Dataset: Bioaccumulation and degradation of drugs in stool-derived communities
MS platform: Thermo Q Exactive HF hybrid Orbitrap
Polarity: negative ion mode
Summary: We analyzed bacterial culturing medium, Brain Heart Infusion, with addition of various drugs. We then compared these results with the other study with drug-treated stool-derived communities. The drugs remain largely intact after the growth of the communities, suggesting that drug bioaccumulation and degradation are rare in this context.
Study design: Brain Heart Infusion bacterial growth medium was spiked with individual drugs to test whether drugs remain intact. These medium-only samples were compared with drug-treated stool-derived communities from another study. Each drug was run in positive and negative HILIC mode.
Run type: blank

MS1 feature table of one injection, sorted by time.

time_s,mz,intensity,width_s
183,162.9305,2.7e4,13
183,259.0075,2.7e4,10
183,280.9891,2.7e4,4
183,226.9947,2.4e4,12
183,143.9150,2.3e4,7
183,400.8569,2.0e4,4
183,257.9191,2.4e4,4
183,191.0656,2.1e4,2
183,99.0443,2.0e4,1
183,205.0089,2.0e4,2
183,145.9410,5.1e4,6
183,163.8968,4.9e4,7
183,300.9199,3.5e4,5
184,210.9497,5.2e4,4
184,90.9993,2.7e4,2
184,282.1575,2.1e4,4
184,174.9879,2.8e4,3
184,195.8593,2.4e4,2
184,267.0098,2.4e4,3
184,172.9101,2.3e4,5
184,311.8515,2.0e4,7
185,216.9187,1.3e5,2
185,98.9550,1.2e5,1
185,181.9372,8.5e4,2
185,186.9290,6.1e4,2
185,194.9366,6.1e4,2
185,236.8777,3.8e4,2
185,237.8879,3.5e4,2
185,257.8193,2.6e4,2
185,254.9169,2.6e4,1
185,255.8222,2.5e4,3
185,250.1449,2.4e4,22
185,238.9009,2.1e4,1
185,268.8684,2.0e4,2
185,97.9586,2.0e4,2
185,216.9094,1.9e5,2
185,194.9276,1.0e5,1
185,164.9471,1.0e5,2
185,189.9312,9.0e4,7
185,179.8821,7.3e4,2
185,316.8439,5.0e4,2
185,198.8848,4.9e4,2
185,152.8944,4.3e4,2
185,294.8620,4.1e4,2
185,315.8335,3.7e4,4
185,164.9344,3.4e4,2
185,231.9367,3.2e4,5
185,248.8563,2.8e4,2
185,154.8948,2.6e4,2
185,266.8729,2.5e4,2
185,154.9180,2.1e4,1
185,259.0226,2.0e4,4
185,264.8724,1.0e5,2
185,91.0183,8.5e4,4
185,332.8599,4.2e4,2
185,342.8147,3.1e4,3
185,186.8556,2.4e4,2
185,232.9219,2.3e4,1
185,226.9178,1.9e4,2
185,113.0068,1.7e5,4
185,317.8303,2.7e4,4
185,317.0066,2.1e4,4
186,226.9658,7.6e4,6
186,130.9829,3.4e4,7
186,306.9080,2.6e4,6
186,294.9534,2.4e4,7
186,231.9985,2.0e4,5
186,112.9809,8.0e4,12
186,372.8965,2.7e4,5
186,118.0290,2.0e4,9
187,338.8591,8.5e4,16
187,478.7994,2.4e4,2
187,188.8872,2.0e4,16
187,160.9755,6.9e4,9
187,335.8626,2.1e4,5
187,132.8671,1.8e5,9
187,310.8751,2.2e4,7
187,305.9101,2.1e4,4
187,140.0346,2.0e4,5
188,354.8915,4.6e4,5
188,390.8376,2.2e4,8
188,337.8611,3.8e4,13
188,376.8125,2.6e4,22
188,408.8236,9.0e4,13
188,476.7761,3.8e4,9
188,340.8545,3.5e4,13
188,554.7192,2.7e4,6
188,61.9966,2.7e4,14
188,416.8469,2.2e4,10
189,340.8363,1.1e5,13
189,348.8594,9.8e4,24
189,194.8987,2.8e4,25
189,190.9730,3.8e4,4
189,494.7898,2.9e4,8
189,91.0069,2.7e4,4
189,152.9963,2.1e4,12
189,386.8415,2.2e5,15
189,482.7894,6.4e4,12
189,326.8301,5.4e4,12
189,406.8471,3.2e4,5
189,276.0176,2.6e4,14
189,304.9087,9.1e4,7
189,384.8455,3.5e4,9
189,486.7660,3.3e4,11
189,90.9994,3.0e4,4
189,231.9366,2.1e4,6
190,78.9580,7.1e4,3
190,341.8359,2.7e4,8
190,556.7434,2.0e4,3
190,358.8455,2.6e4,6
190,178.9037,2.4e4,12
190,188.9327,2.1e5,27
190,144.9426,1.3e5,28
190,404.8463,1.0e5,19
190,111.0080,4.3e4,2
190,484.7897,2.8e4,13
190,366.8572,2.4e4,22
190,342.8248,1.1e5,14
190,334.8634,6.5e4,14
190,410.8120,5.2e4,10
190,502.7612,2.0e4,4
191,113.0073,1.7e5,2
191,163.9282,7.8e4,35
191,137.0237,7.6e4,32
191,349.8682,7.5e4,13
191,339.8385,4.5e4,10
191,353.8489,3.5e4,16
191,417.8544,2.1e4,8
191,112.0032,2.0e4,31
191,308.8641,1.0e5,20
191,118.9254,2.6e4,7
191,90.9991,2.4e4,9
191,94.9798,2.2e4,3
191,400.8570,1.9e4,7
191,319.8566,1.9e4,3
191,242.8999,7.8e4,21
191,472.8340,6.4e4,15
191,112.9983,4.8e4,20
191,191.9279,4.8e4,17
191,387.8428,4.0e4,9
191,376.8512,3.4e4,21
191,254.8531,2.4e4,6
191,328.8273,2.1e4,7
191,321.8724,2.0e4,5
192,112.9631,1.7e5,4
192,90.9873,8.6e4,5
192,105.9350,3.1e4,13
192,248.9219,1.9e4,3
192,191.9317,1.0e5,25
192,190.8776,4.3e4,7
192,257.9136,3.4e4,14
192,190.9381,2.4e4,1
192,554.7534,2.1e4,8
192,170.8702,1.3e5,20
192,126.8802,8.3e4,19
192,78.9581,7.2e4,5
192,128.8773,6.1e4,15
192,164.8356,4.0e4,6
192,408.7887,2.6e4,16
193,197.8895,1.9e5,22
193,335.8912,8.1e4,15
193,112.9898,6.4e4,4
193,153.8993,5.6e4,20
193,192.9325,3.5e4,18
193,91.0066,3.0e4,5
193,320.8643,2.1e4,13
193,146.9705,3.8e4,13
193,310.8576,3.7e4,8
193,288.9362,3.3e4,15
193,190.9774,5.1e4,7
193,472.7827,2.8e4,11
193,286.9088,2.2e4,4
194,466.8168,9.9e4,12
194,91.0195,7.2e4,3
194,123.9012,3.8e4,16
194,146.9064,3.3e4,2
194,174.9147,2.7e4,5
194,61.9788,2.2e4,5
194,193.0170,2.1e4,9
194,259.9094,1.9e4,3
194,326.8525,6.9e4,12
194,468.8174,3.1e4,6
194,259.9337,1.9e4,11
194,337.8767,3.1e4,16
194,275.8798,7.3e4,30
194,250.8841,2.4e4,23
195,207.9308,1.9e5,19
195,136.9090,1.3e5,28
195,248.9095,3.4e4,16
195,176.9602,3.0e4,7
195,289.8857,2.5e4,10
195,353.8961,2.0e4,8
195,285.9087,1.6e5,16
195,178.9485,4.4e4,12
195,209.9266,3.7e4,5
195,394.8395,3.6e4,12
195,145.9301,3.6e4,9
195,318.8910,3.5e4,7
195,322.8870,3.3e4,7
195,239.9030,1.6e5,15
